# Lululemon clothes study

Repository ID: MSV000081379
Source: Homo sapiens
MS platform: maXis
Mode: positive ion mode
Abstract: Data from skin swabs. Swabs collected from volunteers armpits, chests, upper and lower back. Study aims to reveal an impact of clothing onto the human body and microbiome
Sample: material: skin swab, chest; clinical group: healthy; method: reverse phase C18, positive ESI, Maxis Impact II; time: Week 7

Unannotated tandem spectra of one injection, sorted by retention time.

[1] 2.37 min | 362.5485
104.1052 22
130.1068 23
139.0837 16
141.1014 19
143.1182 100
144.1196 23
156.0769 19
171.0514 18
172.1497 23
181.0597 18
186.1248 23
186.9676 17
187.0755 27
187.1027 23
187.1228 20
195.1091 22
202.1055 18
207.0874 20
216.0579 17
224.1798 19
226.1940 21
228.1329 31
231.1144 17
260.0891 17
264.1257 23
276.9054 18
282.1962 22
283.1505 40
285.1243 21
291.1039 25
298.1144 25
299.2079 36
306.1276 18
310.1687 25
317.0704 21
343.2083 21

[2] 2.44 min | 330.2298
120.0854 17
121.0301 14
147.1182 19
148.1029 22
151.0451 24
158.0910 22
169.1345 15
172.1155 14
174.0832 20
176.9352 22
185.1653 16
188.0937 22
188.1111 16
189.0399 16
190.0488 16
195.1005 20
198.1359 18
207.0586 14
213.1589 27
229.0631 14
230.1415 25
235.1339 15
245.1413 22
258.1174 18
271.1166 15
271.9238 16
275.1186 18
276.1700 16
288.1711 16
288.2126 23
293.0379 24
309.0961 25
311.1828 22
315.1228 21
315.1687 15
330.2271 100

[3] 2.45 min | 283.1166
102.0469 7
107.0496 6
139.0436 8
177.0889 7
183.1019 8
187.1118 5
205.1260 9
207.1045 5
215.0871 6
216.0110 10
221.1203 8
231.1113 10
236.1642 6
238.0870 5
240.1317 8
240.1841 3
245.1134 9
245.8934 6
247.1160 6
254.0988 10
263.1296 6
265.1382 16
266.1490 6
267.1701 10
274.0858 8
281.1098 7
281.1432 5
283.1165 100

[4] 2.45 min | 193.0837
107.0867 12
120.0813 34
121.0849 17
121.1046 10
135.0456 16
140.9606 15
149.0181 17
156.9762 10
158.9661 10
173.0653 21
174.1148 15
174.9864 25
176.9776 36
177.0928 15
187.1472 16
193.0833 100

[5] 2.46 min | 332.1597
95.0478 13
102.9481 14
110.0748 12
113.0935 12
132.0584 13
144.0785 12
146.0983 10
154.0582 13
160.0930 10
160.1182 15
170.0941 13
173.9992 14
174.0754 13
176.1140 10
181.0433 12
184.0679 10
186.1025 11
188.1152 18
207.1360 13
221.0805 10
231.1718 12
238.8743 13
249.0481 14
250.1714 15
257.1011 12
260.2110 10
271.9633 13
288.1755 25
289.1772 19
291.7259 12
301.1650 10
312.9355 13
315.1653 10
316.1312 13
330.2287 10
332.1631 100

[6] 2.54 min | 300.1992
81.0696 7
85.0837 9
86.0526 6
86.0988 6
95.0921 7
99.0415 7
100.0449 7
102.0910 52
115.0382 6
123.1161 27
129.0773 7
141.0538 6
145.0193 8
159.0764 6
183.0962 7
183.1501 6
184.1676 9
185.0822 8
193.1391 25
202.1075 25
206.1424 7
210.0695 8
216.1222 66
217.1311 9
228.1243 11
233.0678 9
234.1788 7
240.1437 8
242.1398 8
245.1629 7
254.1492 6
255.1439 6
269.7867 7
282.1354 6
287.1584 7
300.2006 100

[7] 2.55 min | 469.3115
107.0494 13
133.0877 12
143.1180 18
158.0132 10
171.1162 11
180.9736 11
187.1426 23
193.0833 11
211.1359 10
219.1331 10
224.1018 11
228.0964 9
232.1111 9
239.0894 13
242.1004 12
248.1059 9
250.0828 9
254.1524 9
267.1586 9
293.1694 10
308.8542 11
319.9842 12
323.0444 9
358.6590 12
381.1119 10
393.4842 9
397.7343 9
403.9221 10
415.2471 10
418.8667 9
424.1614 13
449.1818 9
450.2629 9
452.2342 10
467.1981 19
469.3140 100

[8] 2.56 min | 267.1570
95.0514 11
101.0593 14
102.0910 16
130.1247 10
131.0942 10
135.0454 12
161.9678 14
163.0748 10
163.1460 10
178.0865 10
184.0568 16
204.9717 5
213.0268 11
217.0598 10
224.1346 6
224.1644 6
226.1037 20
229.1503 15
230.1160 9
231.1563 10
246.0711 10
249.1244 12
252.1593 7
265.1456 13
267.1554 100

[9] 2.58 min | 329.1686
99.0792 14
102.0925 31
107.0619 16
113.0616 15
143.1095 17
143.1358 16
144.0658 19
146.0621 14
147.0457 17
149.0972 19
159.0765 17
176.0911 18
183.0990 20
196.0976 16
206.1196 13
211.1303 18
217.1597 18
232.0809 15
250.1334 14
251.0949 15
268.1701 16
269.1391 100
269.1707 14
270.1381 23
270.7592 18
275.1284 14
277.1172 15
278.0894 14
287.0675 25
288.0603 16
294.9263 15
295.1985 17
297.1555 16
311.2179 19
313.2201 14
329.1660 28

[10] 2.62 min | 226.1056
93.0623 9
97.0658 5
111.0969 9
113.0195 10
121.1113 4
122.9526 8
127.0740 8
131.0352 8
139.1096 9
146.0479 8
152.1167 7
167.0693 6
176.0808 6
179.1035 8
179.9788 15
190.1260 9
195.0257 7
201.9810 9
209.0865 6
209.1533 12
209.9834 6
217.0779 9
226.1055 100

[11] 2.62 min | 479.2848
86.1009 15
156.1093 14
191.1049 57
192.1082 23
197.0835 16
223.1523 13
231.0522 14
246.1435 13
249.0641 14
251.1358 100
251.1657 12
262.1842 12
265.0911 15
267.1638 12
279.1702 23
286.1779 12
291.8486 15
295.0758 14
297.1422 11
303.0518 11
315.1833 21
321.0652 13
321.1259 12
336.1176 15
337.2285 13
345.1147 18
370.1247 11
382.1709 13
388.0329 14
405.1808 12
409.0181 12
411.1555 13
421.1859 13
459.1305 14
473.2204 16
477.4841 14

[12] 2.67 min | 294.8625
95.0884 40
98.9842 40
99.0450 66
102.0962 69
103.0916 40
122.9194 45
123.1166 45
124.1190 39
143.8850 37
145.0987 47
152.0601 37
157.1011 55
160.0691 58
163.1055 45
193.1335 55
202.1049 76
203.1003 39
211.0582 45
216.0754 48
216.1235 74
223.8310 52
228.0456 47
231.0477 40
237.1630 56
240.0638 39
249.0594 37
250.1541 55
251.1362 55
265.0942 39
273.0581 39
274.1782 52
279.1237 39
284.1901 66
293.0744 47
293.1471 100
293.1982 50

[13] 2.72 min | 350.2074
109.0680 20
123.1146 21
126.0546 19
136.0728 21
143.0923 52
145.0532 28
156.0694 27
159.0014 25
159.0683 25
169.0932 21
177.0042 19
199.0453 21
201.0085 20
205.0434 29
216.1246 42
219.1277 34
222.0499 23
226.1550 22
227.0784 19
239.0943 50
241.0369 20
243.1444 39
250.1211 22
250.1663 27
260.1020 29
265.1040 40
268.9929 21
277.1474 21
284.1950 25
287.1151 23
292.1241 19
307.0940 28
320.1016 22
325.2142 21
338.0993 21
350.2067 100

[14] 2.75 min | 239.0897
87.0365 3
95.0884 5
109.0534 3
134.0892 4
141.0918 3
163.0699 7
170.0474 6
177.1340 2
181.0891 4
181.1239 4
185.0527 3
188.9223 5
192.0804 4
195.0951 4
208.0715 4
221.0822 4
221.1061 5
223.2176 3
239.0894 100

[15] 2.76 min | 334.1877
112.0750 9
113.0618 21
115.0396 9
118.0840 11
121.0279 10
138.1434 8
156.1365 10
159.1143 9
166.0820 14
179.0421 9
184.0787 8
187.1407 10
189.0017 13
198.9076 8
202.0629 10
202.1252 7
205.1546 15
217.1041 8
223.1666 7
233.0742 13
256.1313 13
263.1135 12
264.1417 8
266.9781 8
277.1362 10
288.1011 10
292.0832 10
294.1664 9
298.2011 30
298.2553 8
305.0830 9
316.1914 10
319.2050 8
330.0840 11
332.2584 8
334.1871 100

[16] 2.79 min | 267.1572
85.0286 9
120.0810 6
123.1159 7
137.0034 6
159.0614 9
183.0613 6
188.0554 4
189.0946 9
192.0527 6
207.0527 8
207.1051 9
210.8092 4
219.0566 5
242.0765 6
249.1589 5
250.1523 5
251.0949 7
253.0742 8
253.1122 7
255.0709 7
257.0753 8
263.0551 5
267.1566 100

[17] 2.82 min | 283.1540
99.0455 29
101.0233 22
101.0618 27
120.0788 21
121.0453 25
123.0426 43
136.0795 18
137.0920 16
152.0501 30
156.0119 16
165.1003 16
171.1162 26
177.0754 26
183.1448 27
187.1116 19
189.0918 14
194.9697 21
199.0731 15
202.1164 12
205.1201 24
208.1057 18
212.0397 22
219.1391 16
224.1019 20
225.1106 19
226.1187 22
227.0750 29
229.1232 13
230.1311 18
234.9871 16
253.1058 31
257.1040 12
262.1095 17
265.1429 41
267.1683 19
283.1533 100

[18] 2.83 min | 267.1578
99.0482 75
99.0792 75
100.0469 66
135.9007 59
147.8436 14
152.9970 48
167.1048 45
168.9091 39
169.0489 48
170.0810 18
170.9261 43
175.0830 64
175.1067 52
187.0898 55
192.0526 82
194.0615 100
197.0105 80
206.1339 52
231.1359 70
233.1560 59
238.0591 48
239.1295 73
243.0255 66
249.1107 82
249.1453 57
250.1282 66
264.7664 23
265.1522 66

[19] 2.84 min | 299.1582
102.0930 65
111.0841 52
120.0832 85
123.0960 50
123.1247 52
127.0805 62
145.0505 77
156.0518 97
157.0884 65
158.9659 60
172.1363 77
175.1436 62
180.0773 52
181.0675 72
202.1023 97
207.0326 82
208.0511 55
211.0781 57
211.1100 55
216.1659 50
224.1078 80
230.1436 72
235.1429 55
237.0921 65
237.1627 62
249.1422 55
252.1057 55
253.1851 82
259.8832 72
260.1015 75
263.1254 77
272.1306 55
275.1481 65
279.1730 100
281.0795 72
281.1496 95

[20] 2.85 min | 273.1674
86.1137 6
120.0768 6
135.1011 5
139.0672 4
165.0876 6
173.0312 3
177.0544 5
198.1892 4
200.1453 4
202.1053 8
213.9670 1
237.0433 3
237.0770 4
237.1537 1
246.1027 5
253.9908 8
254.9534 4
255.1601 3
257.0308 8
257.1426 7
261.0630 6
273.1672 100

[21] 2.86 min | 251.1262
117.0920 35
140.9168 18
173.0862 17
175.0357 11
175.1148 25
175.1346 36
198.9252 23
199.0424 13
199.0845 23
205.0661 20
206.0826 20
207.0701 12
210.0929 15
216.9398 37
224.9346 19
230.1042 22
234.9502 41
234.9904 11
235.1339 23
251.1275 100

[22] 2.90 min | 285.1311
98.0275 12
120.0811 9
128.0748 12
137.0967 9
141.0988 12
148.9281 5
156.9612 11
167.1126 9
168.0691 6
183.1072 11
184.1083 7
185.0824 14
192.1107 7
197.0805 9
204.0407 13
206.9840 10
207.0327 4
207.1073 12
209.0895 17
219.0213 7
224.0334 9
227.0571 8
235.1216 8
237.0217 10
241.1479 7
247.0876 11
248.1374 9
249.1109 10
251.1360 7
267.1179 14
267.1634 6
268.1669 7
269.0710 9
275.1218 10
279.0600 16
285.1294 100

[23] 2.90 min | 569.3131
120.0811 20
121.0826 20
123.0364 15
152.0453 23
179.0234 25
181.0488 22
181.0890 22
239.0927 19
251.1329 15
268.1180 17
269.0971 19
269.1886 17
285.1320 16
286.1438 19
288.1348 16
298.1726 19
307.0792 19
307.1481 29
309.1451 18
311.1477 18
321.1346 18
323.1394 17
335.2123 21
345.2253 17
353.1691 21
354.2003 19
355.1145 19
386.1360 22
416.9821 18
438.1754 21
460.1289 17
471.0735 21
549.2271 17
552.2181 16
564.2112 17
569.3156 100

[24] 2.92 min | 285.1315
94.0755 9
97.0266 15
123.1204 12
135.1151 13
156.0868 17
159.0767 8
168.1493 9
173.0523 6
178.1214 4
179.1062 11
194.1894 13
194.9033 7
201.0790 11
202.1139 7
204.0266 6
215.0609 9
221.2198 5
225.1558 6
226.1430 6
240.9843 9
242.0954 9
243.9923 9
245.0729 13
247.0879 8
249.1205 6
252.0839 8
255.2430 5
256.1091 10
265.0780 13
267.1116 7
267.1572 4
275.1023 8
283.1303 8
283.2242 9
285.1312 100

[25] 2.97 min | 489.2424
89.0602 16
137.0618 12
167.0663 16
179.0180 12
181.0166 13
185.0526 12
203.0548 13
237.1628 14
255.1028 13
268.1637 15
273.1007 14
277.1007 11
287.0439 14
291.0832 15
299.1328 11
304.1409 16
322.1934 12
331.1556 13
332.8611 11
339.0553 16
344.1494 13
353.1142 14
354.1366 11
359.1761 14
360.1241 19
372.1998 15
377.9774 15
409.0256 13
433.1459 13
441.2112 14
480.2289 14
484.0682 14
487.2079 23
487.2951 14
487.6897 21
489.2446 100

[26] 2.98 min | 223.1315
100.0828 19
121.0257 25
143.0048 17
146.1151 23
154.0754 23
165.0236 15
168.0742 15
182.0739 22
195.1339 22
206.1254 17
223.1317 100

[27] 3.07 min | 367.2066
146.1008 15
155.0709 19
156.0769 16
191.0745 15
195.0952 17
199.0959 18
218.1286 35
219.1336 18
233.2051 13
236.1387 35
240.9503 16
253.0556 23
253.1380 18
254.0386 19
255.0426 23
255.1158 16
260.0602 20
276.1471 22
277.0480 13
291.1006 13
291.1651 13
295.0963 18
303.1488 15
305.0832 16
308.1274 18
310.1512 13
315.0984 14
328.1405 18
341.0866 18
349.1776 16
351.1863 16
351.2124 15
352.2208 13
365.1665 25
365.1943 41
367.2098 100

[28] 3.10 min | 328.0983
137.1017 53
140.0673 63
146.1081 47
155.0388 67
157.0314 60
167.0744 68
184.0682 54
187.1149 54
194.0731 63
207.1048 49
211.0093 54
211.1048 60
217.0956 46
219.0690 77
225.0934 47
226.1942 51
231.0753 47
236.0789 60
237.0192 49
262.0329 54
263.0881 46
273.0319 56
281.1170 46
290.0892 51
291.0488 68
293.1635 68
297.0532 56
309.0622 84
309.1107 93
310.0856 100
311.0586 77
311.0828 58
311.1849 65
312.0483 47
313.0975 47
319.2375 63

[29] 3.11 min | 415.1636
99.0160 11
119.0816 10
135.1128 14
165.0227 12
189.0264 9
191.0332 9
199.0735 9
207.0502 10
209.0496 23
211.0661 9
221.1576 12
226.0817 9
226.1092 15
226.7514 11
227.0600 23
227.0874 15
228.0728 11
229.0663 13
233.0774 16
245.0689 30
263.0820 75
264.0817 15
265.1591 9
281.0971 14
289.0384 10
297.1456 12
299.1124 10
315.0912 9
356.0734 10
357.1414 11
360.2832 18
370.1744 10
381.0971 11
399.2339 9
413.1936 10
415.1651 100

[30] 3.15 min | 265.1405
99.0417 11
106.0362 5
115.0866 7
121.0280 11
123.0785 7
123.1160 9
124.9658 4
161.0772 9
163.1183 8
170.9706 6
173.0601 9
176.0992 12
189.9392 10
191.0964 8
191.1295 8
193.0200 9
202.1139 7
203.1060 9
204.1746 9
205.0976 6
205.1660 5
207.1361 7
209.0753 8
209.1179 9
213.1260 6
221.1042 4
221.1516 5
226.9133 7
231.0357 9
235.1019 7
244.1043 9
249.1537 8
254.1052 8
255.0966 6
263.0231 6
265.1414 100

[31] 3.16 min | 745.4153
145.0723 15
152.1461 11
172.1130 16
181.0451 11
233.0834 14
234.0908 13
239.1299 12
247.0284 16
274.1452 13
300.1707 12
305.1561 17
307.1597 15
324.1125 15
340.1162 15
353.0958 14
375.1027 12
419.2058 14
421.2184 13
429.1600 12
432.1708 14
441.1363 13
487.2944 14
489.4641 13
529.1683 14
537.6264 19
550.4697 19
579.3112 14
589.4980 15
593.6733 14
638.7505 12
660.0593 15
664.0664 15
717.1656 12
721.3475 16
741.3870 14
745.4177 100

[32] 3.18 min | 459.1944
97.0657 10
101.0574 12
119.0598 11
150.0701 10
171.1059 13
175.0857 13
187.1553 12
196.0586 10
207.0872 13
217.0952 13
294.1082 12
295.1439 13
303.1554 14
323.1163 13
332.1022 12
341.2149 17
342.0395 13
343.1010 12
351.1598 13
356.0880 11
359.1233 10
365.8990 11
371.2592 11
388.1305 11
392.1190 13
398.3029 16
399.1626 100
400.1666 32
403.1010 14
422.2691 18
423.1903 12
429.1473 18
450.6522 14
456.2668 12
456.6966 13
457.1563 15

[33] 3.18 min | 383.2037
95.0592 57
109.0263 57
123.0452 59
133.0856 39
137.0524 74
156.0419 100
168.0691 74
177.1074 72
179.1033 50
182.0201 41
202.1137 63
215.1366 48
223.0003 46
229.9742 50
245.0291 63
252.1216 46
256.1152 41
265.1070 41
287.0777 67
309.1871 50
314.0490 52
319.0768 61
321.1647 74
322.1934 50
331.0868 41
331.2136 72
339.1250 67
340.0755 54
342.0395 41
346.1954 72
363.1955 50
365.1923 57
366.1924 54
381.1937 46
381.2225 54
383.2035 96

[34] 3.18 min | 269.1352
101.0434 25
107.0516 17
125.0647 25
135.1150 18
140.9191 18
159.0188 14
165.0287 17
169.0568 32
169.0827 23
169.1189 19
185.0742 16
207.1101 19
209.1068 18
210.1245 18
216.9426 22
227.0691 17
234.9446 14
234.9690 22
246.1120 16
249.0732 12
250.1051 16
250.1272 14
250.1563 22
250.9720 15
251.1218 17
253.1409 20
256.0929 21
267.1667 18
269.1360 100

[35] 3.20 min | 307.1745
89.0584 11
99.0801 15
107.0722 13
111.0716 14
113.0589 100
114.0624 14
118.1424 13
119.0881 21
121.0389 17
145.1034 12
161.0999 19
161.1302 16
167.0663 14
177.1127 9
181.0462 16
183.1477 14
205.1232 14
221.2019 11
227.1022 9
231.2142 11
233.0924 10
235.0729 12
239.0712 13
239.1544 8
247.1284 17
261.1756 11
264.2161 10
270.2451 12
271.0904 13
273.1186 11
290.2719 7
291.0697 8
291.1348 74
292.1388 17
303.0584 18
305.1351 14

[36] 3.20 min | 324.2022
95.0495 14
107.0393 19
113.0605 100
114.0612 14
114.0804 25
121.0980 19
125.0548 15
135.0988 16
174.0649 19
180.1042 18
181.0515 18
182.9887 18
187.1445 16
191.1129 16
193.1057 16
218.0235 20
221.1338 21
228.0726 19
230.1284 18
231.0053 17
233.0620 17
235.0820 16
241.0645 16
245.1383 19
265.1006 25
265.1427 16
266.1475 18
267.0334 18
287.0474 15
295.0995 24
307.1710 15
308.1971 16
314.1620 20
315.1511 22
319.1018 16
322.6691 27

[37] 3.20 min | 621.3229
167.0535 11
215.0549 11
231.0870 13
246.9156 15
259.1103 16
273.0679 14
274.9337 13
305.1421 14
330.1418 17
341.1893 19
343.0974 12
361.0772 14
367.2794 12
372.0963 13
375.1295 12
391.9417 12
393.2042 12
393.6546 14
401.9280 14
409.7148 13
487.5888 15
489.2436 14
489.5564 14
510.1654 13
512.7867 14
513.1611 15
519.1921 18
521.1861 12
525.1946 12
530.1855 12
540.0022 21
553.4498 14
579.8384 12
581.9118 17
619.0589 15
621.3190 100

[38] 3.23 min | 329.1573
97.0579 23
145.1034 24
155.0658 14
172.0764 15
172.1678 21
174.0780 21
175.0779 15
177.1366 14
178.0840 21
196.9939 28
205.1003 14
214.9935 19
215.0607 13
227.0482 15
230.9780 23
236.1152 21
237.1567 22
243.1157 15
255.1696 15
263.0811 17
265.0908 16
270.0552 16
273.0843 15
275.0955 16
278.0696 24
291.1003 20
295.1200 15
295.1816 14
301.1408 20
307.1142 19
310.2141 20
311.1548 15
314.7658 16
319.1053 24
323.0877 16
329.1598 100

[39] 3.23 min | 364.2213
76.0374 61
97.0716 70
100.0729 73
115.0844 57
121.0388 70
133.1017 68
147.1182 100
156.1365 61
160.0677 59
167.1126 68
173.0888 75
182.1196 73
183.1018 100
183.1533 75
184.1489 61
202.0996 57
206.1283 68
212.0864 57
213.0125 57
220.1132 66
248.1469 98
251.1234 82
252.2039 61
257.0755 64
295.1439 61
321.0863 61
324.2198 61
326.2402 73
327.2101 64
328.1654 59
331.1699 61
344.1753 73
344.2086 61
344.2433 70
345.1884 59
347.1595 66

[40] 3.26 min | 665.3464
171.1111 7
179.0847 7
252.9698 8
276.0244 8
320.1093 8
326.0188 7
329.0174 7
337.1878 6
338.1173 8
340.2151 8
341.1304 7
347.1150 7
351.2419 6
362.2588 6
363.1728 9
365.1898 7
396.2468 9
409.2673 8
437.2364 11
438.2285 8
445.0933 11
447.2428 8
464.1017 8
478.5024 7
499.1735 8
514.6010 9
534.3066 8
553.2763 7
562.3208 14
563.3413 8
609.3705 8
610.7231 9
613.6697 7
627.3511 9
643.1617 7
665.3444 100
